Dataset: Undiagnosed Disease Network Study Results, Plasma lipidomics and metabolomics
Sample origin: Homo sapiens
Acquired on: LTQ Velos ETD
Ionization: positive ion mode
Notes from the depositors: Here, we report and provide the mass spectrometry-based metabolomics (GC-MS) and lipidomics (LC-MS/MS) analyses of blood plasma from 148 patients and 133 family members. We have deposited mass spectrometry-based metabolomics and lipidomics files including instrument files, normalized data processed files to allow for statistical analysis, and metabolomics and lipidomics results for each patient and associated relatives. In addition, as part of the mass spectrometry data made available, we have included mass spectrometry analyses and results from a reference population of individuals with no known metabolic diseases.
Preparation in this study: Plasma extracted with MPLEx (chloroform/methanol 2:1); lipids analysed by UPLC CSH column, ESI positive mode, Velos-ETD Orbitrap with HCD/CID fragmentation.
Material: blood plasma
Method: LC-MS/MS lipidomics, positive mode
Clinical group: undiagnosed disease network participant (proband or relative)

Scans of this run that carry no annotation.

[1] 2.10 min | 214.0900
mz: [197.254, 196.142, 188.189, 180.187, 179.196, 172.090, 168.097, 158.887, 158.092, 154.073, 141.980, 129.098, 123.983, 114.986]
intensity: [614, 1000, 528, 58, 356, 356, 165, 51, 84, 211, 116, 95, 70, 372]

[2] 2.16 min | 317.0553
mz: [299.028, 288.974, 272.079, 271.028, 256.157]
intensity: [743, 356, 56, 1000, 49]

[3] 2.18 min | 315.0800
mz: [298.102, 297.163, 296.270, 283.033, 270.979, 270.129, 269.137, 258.147, 257.131, 255.250, 254.172, 187.120, 171.143, 110.012]
intensity: [269, 405, 110, 327, 135, 106, 121, 105, 300, 117, 1000, 543, 110, 208]

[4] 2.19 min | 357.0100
mz: [357.008, 338.998, 313.018, 311.003, 296.987, 295.994, 295.008, 267.013, 252.997, 247.092, 240.997, 143.082]
intensity: [1000, 14, 14, 145, 172, 10, 14, 27, 19, 102, 7, 15]

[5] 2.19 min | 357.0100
mz: [348.868, 340.004, 338.946, 338.268, 312.969, 312.109, 311.046, 309.710, 296.742, 294.903, 269.023, 247.083, 141.013, 108.993]
intensity: [76, 162, 559, 75, 151, 141, 1000, 89, 478, 266, 67, 43, 41, 45]

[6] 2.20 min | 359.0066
mz: [342.221, 341.158, 340.322, 339.100, 315.106, 313.132, 312.267, 300.048, 299.165, 298.353, 297.092, 295.025, 247.090, 214.151]
intensity: [402, 935, 303, 252, 180, 1000, 268, 140, 909, 307, 326, 153, 180, 140]

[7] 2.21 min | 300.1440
mz: [283.086, 282.166, 272.157, 270.917, 265.249, 256.007, 242.246, 240.294, 228.086, 227.225, 170.044, 168.055, 114.130, 106.072]
intensity: [1000, 784, 124, 79, 75, 917, 80, 184, 170, 91, 94, 200, 99, 78]

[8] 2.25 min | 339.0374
mz: [321.094, 310.956, 303.241, 293.143, 280.946, 227.086, 213.001]
intensity: [402, 449, 48, 55, 1000, 47, 49]

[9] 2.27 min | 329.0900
mz: [312.112, 311.075, 310.147, 297.107, 293.167, 284.851, 283.210, 271.197, 269.288, 268.316, 255.164, 252.914, 250.901, 186.034]
intensity: [168, 1000, 198, 619, 94, 120, 174, 185, 121, 176, 192, 194, 188, 154]

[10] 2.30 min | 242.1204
mz: [225.170, 224.143, 223.225, 214.141, 208.074, 207.080, 206.067, 196.149, 182.072, 180.141, 178.161, 151.068, 150.034, 141.040]
intensity: [1000, 736, 92, 70, 549, 111, 162, 125, 139, 103, 85, 168, 396, 101]

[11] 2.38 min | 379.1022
mz: [340.025, 332.984, 321.050, 288.993, 263.262, 206.232, 195.043, 129.949]
intensity: [238, 850, 1000, 796, 270, 217, 321, 248]

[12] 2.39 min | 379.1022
mz: [370.766, 361.221, 344.156, 333.273, 321.054, 319.163, 281.165, 272.194, 194.977]
intensity: [267, 310, 41, 103, 1000, 46, 57, 81, 99]

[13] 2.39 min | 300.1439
mz: [283.142, 282.290, 272.224, 266.034, 264.085, 254.142, 240.082, 150.951]
intensity: [1000, 458, 105, 63, 51, 54, 44, 45]

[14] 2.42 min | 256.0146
mz: [239.205, 238.095, 237.100, 224.053, 223.134, 210.049, 196.162, 195.192, 194.048, 181.220, 150.899, 150.048, 137.025, 116.946]
intensity: [376, 977, 272, 433, 207, 1000, 386, 270, 248, 254, 206, 514, 339, 704]

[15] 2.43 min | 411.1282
mz: [380.845, 371.333, 368.222, 353.074, 352.071, 263.042, 227.068, 197.056, 192.860, 184.072, 159.073, 127.015]
intensity: [54, 47, 43, 171, 44, 51, 1000, 87, 49, 97, 46, 242]

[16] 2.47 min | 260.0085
mz: [242.219, 241.143, 232.066, 225.161, 209.916, 201.123, 199.133, 196.041, 162.880, 142.000, 119.078, 105.945, 104.033, 85.109]
intensity: [325, 256, 116, 90, 96, 1000, 137, 157, 175, 139, 181, 123, 867, 95]

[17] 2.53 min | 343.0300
mz: [325.087, 313.144, 311.288, 307.082, 301.091, 285.181, 284.297, 283.210, 282.311, 269.076, 255.155, 243.222, 223.281, 149.173]
intensity: [1000, 255, 338, 375, 337, 390, 368, 553, 897, 214, 499, 385, 237, 303]

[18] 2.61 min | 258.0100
mz: [211.148, 186.104, 176.115, 126.121, 118.012, 117.014, 104.124]
intensity: [62, 374, 963, 108, 141, 1000, 600]

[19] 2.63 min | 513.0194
mz: [267.058, 266.902, 258.012, 256.015, 186.995, 185.055, 144.927, 128.953, 104.992]
intensity: [125, 41, 168, 185, 100, 1000, 171, 169, 92]

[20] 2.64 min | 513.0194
mz: [481.189, 455.040, 453.122, 430.900, 383.203, 348.954, 269.010, 258.049, 255.903]
intensity: [43, 46, 60, 269, 92, 1000, 72, 334, 335]

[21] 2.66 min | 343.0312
mz: [325.247, 311.185, 301.227, 284.939, 275.198, 261.168, 259.888, 258.074, 255.153, 253.110, 213.137, 210.904, 197.124, 123.054]
intensity: [319, 269, 267, 397, 253, 544, 311, 204, 1000, 357, 348, 259, 326, 265]

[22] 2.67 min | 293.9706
mz: [277.180, 275.966, 275.223, 262.084, 261.202, 253.270, 251.153, 235.164, 234.268, 233.134, 211.963, 154.880, 141.028, 128.888]
intensity: [92, 99, 106, 67, 69, 91, 77, 233, 133, 91, 115, 62, 61, 1000]

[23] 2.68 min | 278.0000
mz: [261.084, 260.089, 259.275, 250.182, 245.098, 242.263, 234.094, 219.113, 199.101, 196.089, 193.235, 189.062, 182.942, 155.066]
intensity: [421, 394, 403, 256, 303, 369, 1000, 301, 462, 900, 433, 353, 296, 244]

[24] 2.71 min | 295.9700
mz: [282.025, 279.143, 278.101, 277.180, 263.136, 238.032, 237.202, 225.206, 221.153, 213.854, 213.172, 208.089, 194.797, 128.856]
intensity: [58, 1000, 367, 430, 111, 53, 243, 169, 158, 71, 58, 113, 65, 126]

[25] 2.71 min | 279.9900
mz: [264.851, 263.025, 262.250, 261.229, 248.269, 243.096, 236.161, 221.177, 220.276, 206.042, 205.039, 149.145, 104.137, 81.015]
intensity: [163, 140, 149, 431, 127, 159, 75, 1000, 155, 552, 581, 131, 70, 92]

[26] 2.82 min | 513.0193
mz: [482.775, 286.913, 258.012, 256.015, 241.822, 187.984, 184.788, 164.068, 152.162, 152.018, 128.954]
intensity: [54, 61, 1000, 776, 63, 55, 52, 58, 54, 47, 125]

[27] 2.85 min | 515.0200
mz: [506.294, 498.388, 497.450, 455.240, 432.927, 414.225, 260.092, 258.886, 258.013, 256.136]
intensity: [67, 56, 193, 40, 96, 58, 231, 72, 1000, 208]

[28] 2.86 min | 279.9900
mz: [279.994, 247.767, 246.839, 217.002, 204.248, 200.933, 155.076, 150.027, 127.007]
intensity: [1000, 38, 33, 28, 30, 41, 27, 57, 32]

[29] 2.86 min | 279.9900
mz: [263.188, 262.073, 261.252, 252.224, 248.260, 244.167, 239.197, 221.075, 206.154, 205.149, 195.099, 159.116, 150.016, 149.016]
intensity: [107, 157, 138, 100, 126, 53, 45, 68, 1000, 568, 88, 41, 292, 308]

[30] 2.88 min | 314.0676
mz: [297.137, 296.220, 285.994, 283.121, 282.151, 273.165, 272.255, 271.204, 267.989, 256.155, 255.093, 254.115, 225.977, 152.947]
intensity: [414, 764, 103, 157, 158, 97, 131, 119, 112, 452, 1000, 296, 105, 113]

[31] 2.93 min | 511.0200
mz: [503.012, 493.420, 492.378, 479.223, 475.096, 453.510, 451.249, 449.222, 426.135, 423.239, 413.722, 311.078, 256.049, 209.055]
intensity: [419, 1000, 315, 138, 171, 206, 158, 130, 163, 184, 332, 195, 622, 135]

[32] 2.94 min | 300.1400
mz: [283.262, 277.175, 271.003, 268.032, 259.262, 242.182, 241.204, 230.282, 203.166, 200.105, 167.940, 165.180, 131.985, 85.120]
intensity: [1000, 152, 164, 401, 438, 112, 654, 88, 82, 140, 103, 88, 172, 80]

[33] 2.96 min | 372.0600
mz: [356.812, 356.006, 354.991, 354.029, 353.239, 340.004, 329.750, 324.961, 312.071, 311.064, 308.028, 297.999, 297.005, 255.889]
intensity: [117, 63, 425, 384, 58, 455, 147, 1000, 381, 138, 60, 160, 94, 129]

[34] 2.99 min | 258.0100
mz: [241.208, 240.181, 226.916, 223.181, 216.854, 216.228, 198.135, 183.219, 182.041, 166.088, 160.950, 160.084, 125.119, 110.094]
intensity: [94, 278, 91, 59, 68, 91, 1000, 64, 75, 59, 50, 164, 88, 60]

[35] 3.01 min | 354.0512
mz: [337.187, 336.148, 322.098, 319.204, 312.095, 309.269, 296.054, 295.180, 294.158, 284.026, 255.974, 231.142, 230.254, 103.065]
intensity: [957, 640, 147, 189, 233, 260, 136, 136, 165, 1000, 932, 222, 177, 132]

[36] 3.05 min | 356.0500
mz: [339.028, 338.157, 337.206, 324.108, 320.186, 314.073, 311.085, 310.317, 309.282, 297.147, 295.744, 286.071, 279.139, 257.961]
intensity: [207, 1000, 665, 207, 192, 257, 180, 282, 204, 211, 157, 473, 145, 242]

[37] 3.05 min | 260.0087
mz: [260.094, 260.068, 260.009, 259.952, 259.927, 259.256, 259.149, 259.100, 259.015]
intensity: [69, 8, 1000, 8, 7, 24, 5, 184, 568]

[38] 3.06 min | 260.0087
mz: [243.093, 242.201, 241.170, 232.123, 225.053, 215.135, 200.154, 198.095, 197.201, 191.122, 183.116, 175.864, 155.047, 137.166]
intensity: [1000, 718, 108, 130, 83, 231, 85, 105, 322, 86, 223, 107, 130, 89]

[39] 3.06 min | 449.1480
mz: [430.784, 393.086, 337.023, 328.833, 260.992]
intensity: [48, 1000, 525, 365, 143]

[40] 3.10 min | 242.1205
mz: [225.128, 224.178, 223.202, 210.197, 201.189, 196.112, 183.107, 182.051, 169.101, 166.947, 166.000, 157.929, 137.156, 113.090]
intensity: [758, 1000, 140, 311, 209, 176, 351, 465, 192, 432, 202, 130, 198, 224]

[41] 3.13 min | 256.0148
mz: [239.102, 237.067, 224.207, 213.962, 213.022, 210.221, 196.078, 185.165, 182.030, 168.062, 167.090, 148.973, 137.158, 113.138]
intensity: [1000, 488, 108, 177, 171, 210, 243, 168, 394, 100, 272, 328, 799, 97]

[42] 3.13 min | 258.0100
mz: [258.144, 258.098, 258.056, 258.012, 257.943, 257.919, 257.019]
intensity: [8, 245, 8, 1000, 9, 6, 144]

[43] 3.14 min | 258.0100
mz: [241.186, 240.194, 239.128, 223.131, 216.943, 213.914, 199.140, 198.157, 197.047, 181.088, 176.964, 173.100, 169.126, 144.979]
intensity: [963, 1000, 650, 266, 381, 233, 197, 599, 233, 227, 266, 248, 188, 277]

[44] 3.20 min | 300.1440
mz: [283.084, 282.212, 272.306, 267.992, 264.124, 242.078, 240.930, 237.031, 212.215, 210.092, 198.183, 180.945, 165.104, 123.086]
intensity: [1000, 517, 106, 108, 70, 59, 108, 188, 99, 57, 75, 100, 88, 102]

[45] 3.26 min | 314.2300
mz: [297.242, 296.313, 272.121, 256.121, 255.113, 254.103, 229.143, 182.094, 152.956, 85.045]
intensity: [90, 244, 96, 66, 1000, 41, 42, 84, 89, 177]

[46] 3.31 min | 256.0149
mz: [239.021, 238.108, 237.091, 228.006, 218.926, 213.059, 199.128, 197.009, 196.239, 180.190, 155.076, 142.128, 137.103, 116.120]
intensity: [854, 1000, 474, 117, 264, 133, 175, 141, 266, 111, 131, 115, 331, 153]

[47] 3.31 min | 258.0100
mz: [258.145, 258.098, 258.056, 258.012, 257.957, 257.941, 257.920, 257.019]
intensity: [11, 510, 9, 1000, 6, 11, 8, 145]

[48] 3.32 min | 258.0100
mz: [241.020, 240.113, 239.118, 230.100, 216.845, 216.003, 214.975, 211.154, 198.926, 196.069, 172.048, 121.039, 104.105, 85.025]
intensity: [1000, 572, 232, 112, 121, 107, 120, 160, 140, 235, 173, 86, 92, 92]

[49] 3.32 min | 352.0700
mz: [352.072, 324.041, 322.063, 320.046, 307.986, 306.992, 272.009, 271.016, 270.012, 236.051, 234.054, 171.120, 166.958, 97.065]
intensity: [1000, 10, 15, 124, 109, 9, 20, 5, 38, 42, 19, 8, 7, 34]

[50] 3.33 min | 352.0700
mz: [335.244, 334.290, 320.227, 307.287, 294.205, 292.093, 278.131, 251.189, 222.212, 220.102, 219.191, 171.904, 171.083, 97.087]
intensity: [421, 1000, 411, 420, 186, 481, 232, 186, 255, 174, 573, 357, 245, 173]

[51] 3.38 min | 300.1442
mz: [283.113, 282.284, 272.090, 265.274, 264.180, 253.142, 241.873, 215.095, 211.100, 209.182, 179.134, 168.162, 133.055, 86.101]
intensity: [1000, 576, 146, 200, 131, 60, 110, 71, 71, 58, 55, 114, 71, 863]

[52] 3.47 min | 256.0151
mz: [239.123, 238.150, 227.251, 223.180, 221.214, 220.221, 214.153, 210.244, 197.096, 196.181, 183.009, 172.151, 169.210, 123.111]
intensity: [944, 1000, 89, 160, 101, 129, 624, 179, 155, 124, 99, 152, 261, 143]

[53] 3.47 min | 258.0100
mz: [258.012, 186.058, 178.950]
intensity: [1000, 7, 6]

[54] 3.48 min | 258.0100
mz: [241.128, 229.168, 226.273, 225.150, 223.172, 216.128, 213.101, 212.038, 195.250, 183.122, 165.131, 137.927, 123.058, 98.890]
intensity: [1000, 150, 288, 462, 372, 258, 232, 281, 225, 205, 184, 339, 404, 572]

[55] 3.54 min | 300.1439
mz: [283.158, 282.192, 265.895, 264.280, 258.865, 254.200, 217.264, 202.089, 200.157, 183.204, 164.215, 124.011, 123.034, 86.107]
intensity: [917, 1000, 68, 110, 66, 89, 74, 62, 97, 65, 72, 63, 113, 137]

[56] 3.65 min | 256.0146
mz: [240.098, 239.065, 238.261, 237.277, 221.251, 220.257, 214.184, 213.070, 199.894, 198.950, 197.143, 151.181, 150.143, 137.059]
intensity: [106, 657, 981, 307, 117, 302, 1000, 252, 155, 154, 130, 139, 122, 245]

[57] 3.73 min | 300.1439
mz: [283.219, 282.208, 272.239, 268.288, 257.250, 255.938, 253.274, 240.977, 238.260, 214.089, 183.007, 168.160, 135.168, 129.087]
intensity: [1000, 665, 182, 69, 118, 74, 89, 138, 132, 155, 100, 224, 70, 136]

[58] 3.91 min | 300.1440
mz: [300.144, 284.134, 283.225, 264.171, 259.087, 240.200, 239.299, 230.200, 226.108, 212.889, 186.208, 175.960, 151.971, 128.036]
intensity: [1000, 42, 437, 46, 45, 74, 30, 73, 44, 48, 43, 27, 41, 57]

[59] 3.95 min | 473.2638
mz: [456.250, 455.438, 454.783, 438.267, 437.278, 431.852, 427.263, 417.269, 413.892, 413.194, 371.228, 370.067, 330.261, 197.007]
intensity: [134, 1000, 247, 151, 354, 500, 214, 327, 182, 286, 618, 222, 144, 161]

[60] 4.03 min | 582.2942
mz: [495.192, 465.501, 457.854, 457.808, 439.128, 237.140, 167.034, 161.053]
intensity: [1000, 177, 127, 113, 554, 216, 178, 151]

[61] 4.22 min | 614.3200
mz: [533.723, 527.217, 515.726, 514.258, 401.209, 396.718, 371.177, 353.777, 245.095, 227.201, 227.068, 197.057, 179.890, 127.015]
intensity: [197, 689, 295, 92, 840, 71, 73, 75, 157, 163, 1000, 150, 79, 150]

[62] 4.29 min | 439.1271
mz: [382.981, 313.044, 283.027, 194.962]
intensity: [324, 1000, 85, 597]

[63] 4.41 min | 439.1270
mz: [383.037, 313.142, 283.126, 195.024]
intensity: [287, 1000, 81, 516]

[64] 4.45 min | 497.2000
mz: [497.196, 441.133, 440.131, 439.127, 371.188, 370.186, 369.182, 315.126, 314.123, 313.120, 197.046, 196.045, 195.042, 181.026]
intensity: [836, 1000, 697, 137, 534, 442, 181, 187, 262, 144, 240, 293, 619, 205]

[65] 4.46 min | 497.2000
mz: [441.087, 440.134, 439.153, 371.177, 370.186]
intensity: [688, 1000, 223, 59, 104]

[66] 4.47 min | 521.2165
mz: [504.294, 503.504, 502.456, 485.224, 477.186, 460.931, 436.316, 413.989, 385.289, 361.164, 313.122, 281.165, 265.295, 264.307]
intensity: [249, 1000, 961, 110, 61, 180, 70, 115, 93, 87, 89, 101, 62, 188]

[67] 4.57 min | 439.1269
mz: [382.992, 313.088, 283.188, 195.001, 164.972]
intensity: [429, 1000, 82, 843, 48]

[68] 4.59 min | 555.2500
mz: [537.491, 497.255, 496.212, 495.176, 457.016]
intensity: [46, 1000, 708, 206, 70]

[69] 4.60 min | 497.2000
mz: [497.196, 441.133, 440.131, 439.126, 371.188, 370.185, 369.182, 315.125, 314.123, 313.120, 197.046, 196.045, 195.041, 181.026]
intensity: [813, 1000, 568, 102, 450, 296, 137, 150, 193, 113, 265, 303, 645, 168]

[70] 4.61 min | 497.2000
mz: [441.110, 440.154, 439.194, 371.189, 370.212, 195.016]
intensity: [797, 1000, 225, 53, 90, 43]

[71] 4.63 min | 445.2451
mz: [439.019, 436.783, 429.139, 428.012, 427.244, 403.405, 387.195, 384.934, 365.201, 360.215, 357.226, 346.979, 333.306, 319.265]
intensity: [137, 72, 1000, 185, 409, 115, 112, 148, 112, 74, 102, 105, 157, 81]

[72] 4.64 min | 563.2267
mz: [504.279, 503.275, 495.190, 482.753, 464.750, 442.773, 439.128, 369.181, 313.117, 195.041, 104.107]
intensity: [116, 178, 1000, 62, 72, 58, 675, 216, 73, 196, 104]

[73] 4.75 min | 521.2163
mz: [512.506, 504.293, 503.384, 502.460, 485.177, 463.124, 461.270, 448.168, 447.292, 423.385, 385.119, 303.127, 280.242, 264.254]
intensity: [101, 315, 584, 1000, 108, 163, 95, 74, 76, 66, 83, 113, 98, 158]

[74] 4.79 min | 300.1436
mz: [284.191, 283.093, 282.118, 265.138, 264.091, 257.881, 243.253, 240.201, 239.144, 212.056, 179.166, 169.142, 168.119, 164.987]
intensity: [130, 1000, 927, 136, 372, 108, 102, 91, 112, 237, 114, 250, 260, 105]

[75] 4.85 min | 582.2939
mz: [495.193, 439.130, 280.215, 228.976, 222.014, 181.072, 149.945, 91.920]
intensity: [1000, 578, 286, 356, 962, 273, 318, 363]

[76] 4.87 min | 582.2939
mz: [565.363, 564.370, 538.311, 534.130, 524.280, 509.184, 503.578, 501.737, 495.263, 484.963, 463.144, 462.383, 452.748, 222.106]
intensity: [98, 128, 56, 71, 82, 60, 71, 80, 1000, 259, 101, 104, 62, 104]

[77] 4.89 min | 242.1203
mz: [225.107, 224.135, 211.208, 207.181, 200.900, 196.133, 183.050, 182.162, 181.144, 169.212, 168.154, 128.038, 113.090, 58.075]
intensity: [1000, 998, 126, 269, 167, 113, 120, 224, 88, 78, 126, 198, 122, 91]

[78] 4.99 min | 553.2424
mz: [535.428, 534.813, 495.186, 493.775, 492.972, 461.309, 454.977, 327.173]
intensity: [84, 104, 1000, 65, 95, 44, 48, 82]

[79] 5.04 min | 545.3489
mz: [536.664, 527.294, 526.488, 509.553, 507.020, 487.076, 486.134, 485.114, 484.382, 459.665, 446.828, 423.287, 415.231, 371.173]
intensity: [330, 904, 366, 301, 240, 237, 274, 1000, 247, 297, 286, 575, 235, 362]

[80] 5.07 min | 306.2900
mz: [306.290, 288.859, 226.885, 164.930, 148.988, 138.993, 120.982]
intensity: [1000, 7, 52, 9, 8, 20, 8]

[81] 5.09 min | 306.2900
mz: [289.187, 288.132, 260.036, 248.270, 246.866, 246.121, 243.206, 227.049, 221.978, 220.982, 220.104, 207.201, 179.171, 163.193]
intensity: [1000, 945, 213, 218, 263, 262, 214, 229, 249, 434, 214, 251, 282, 219]

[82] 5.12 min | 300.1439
mz: [284.211, 283.081, 282.226, 272.195, 264.328, 244.049, 243.194, 240.209, 226.027, 207.146, 200.046, 176.202, 138.040, 137.129]
intensity: [182, 1000, 245, 64, 133, 183, 77, 144, 79, 86, 71, 165, 85, 70]

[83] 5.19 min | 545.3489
mz: [545.351, 536.345, 527.288, 509.035, 507.168, 501.197, 489.214, 487.118, 485.158, 453.869, 447.083, 423.359, 415.040, 245.090]
intensity: [420, 259, 1000, 222, 203, 288, 240, 414, 923, 271, 199, 655, 300, 305]

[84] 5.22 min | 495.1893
mz: [495.189, 439.128, 383.065, 369.182, 313.119, 283.109, 245.093, 195.041, 189.031, 181.026, 165.031]
intensity: [538, 916, 51, 334, 173, 59, 93, 1000, 46, 101, 111]

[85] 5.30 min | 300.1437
mz: [283.919, 283.116, 282.118, 270.011, 258.286, 254.123, 252.187, 223.092, 222.243, 212.094, 169.024, 168.069, 164.932, 155.011]
intensity: [201, 1000, 819, 106, 115, 179, 131, 95, 114, 142, 91, 166, 157, 172]

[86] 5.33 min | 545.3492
mz: [536.147, 528.299, 527.261, 522.757, 489.099, 487.148, 485.161, 459.755, 455.247, 419.240, 415.223, 344.309, 271.167, 245.141]
intensity: [213, 262, 1000, 148, 269, 406, 226, 244, 156, 598, 190, 192, 178, 511]

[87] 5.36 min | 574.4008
mz: [533.060, 493.746, 493.073, 475.861, 413.776, 357.205, 270.841, 232.928, 184.073, 148.960, 118.090, 104.107]
intensity: [244, 279, 112, 85, 153, 92, 98, 119, 1000, 99, 85, 302]

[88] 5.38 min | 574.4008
mz: [565.630, 557.354, 556.485, 539.246, 538.307, 516.291, 514.197, 511.141, 489.123, 488.108, 487.316, 477.109, 476.369, 455.179]
intensity: [112, 667, 1000, 170, 191, 254, 184, 113, 197, 112, 135, 287, 203, 114]

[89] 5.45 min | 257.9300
mz: [241.169, 240.180, 239.073, 223.184, 222.284, 216.253, 213.153, 203.994, 201.208, 199.087, 198.144, 164.171, 137.000, 121.076]
intensity: [998, 1000, 562, 110, 867, 149, 567, 386, 417, 590, 316, 89, 92, 136]

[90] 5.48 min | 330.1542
mz: [330.156, 313.159, 312.019, 284.237, 272.139, 271.288, 269.325, 268.236, 255.156, 207.029, 187.065, 186.122, 165.204, 145.045]
intensity: [745, 397, 225, 58, 166, 68, 253, 499, 61, 1000, 56, 149, 87, 85]

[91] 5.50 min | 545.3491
mz: [539.306, 528.311, 527.381, 488.385, 487.290, 485.214, 471.262, 463.263, 459.130, 451.245, 446.354, 425.219, 309.202, 183.999]
intensity: [96, 219, 1000, 99, 191, 604, 126, 100, 157, 384, 280, 156, 161, 155]
